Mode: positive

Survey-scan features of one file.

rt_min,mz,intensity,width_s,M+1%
16.38,613.542,1.0e1,6,-
16.39,618.592,4.6e1,3,-
16.39,524.518,3.8e1,6,-
16.39,636.643,3.5e1,12,-
16.39,588.558,3.3e1,4,-
16.39,574.520,3.0e1,4,-
16.39,644.594,2.7e1,6,-
16.39,335.272,1.9e1,3,-
16.39,690.673,1.8e1,7,-
16.39,603.557,1.7e1,4,-
16.39,663.653,1.6e1,5,-
16.39,513.520,1.5e1,4,-
16.39,438.378,1.2e1,6,-
16.39,140.962,1.1e1,5,-
16.40,143.960,4.2e1,7,-
16.40,538.535,3.9e1,4,-
16.40,605.572,3.0e1,4,-
16.40,640.643,2.4e1,6,-
16.40,660.643,2.2e1,3,-
16.40,560.503,1.9e1,4,-
16.40,113.963,1.8e1,4,-
16.40,171.148,1.3e1,5,-
16.41,140.994,3.2e1,8,-
16.41,223.985,2.5e1,4,-
16.41,113.013,1.6e1,4,-
16.41,690.684,1.6e1,4,-
16.41,528.541,1.2e1,5,-
16.41,512.511,2.6e1,7,-
16.41,567.551,2.4e1,6,-
16.41,881.612,2.3e1,3,-
16.42,102.128,2.8e1,9,-
16.42,630.584,2.7e1,7,-
16.42,674.650,2.5e1,9,-
16.42,186.982,2.1e1,6,-
16.42,544.485,1.9e1,5,-
16.42,575.539,1.6e1,4,-
16.43,646.629,2.6e1,4,-
16.43,664.676,2.2e1,4,-
16.43,537.515,2.0e1,5,-
16.43,468.365,1.4e1,6,-
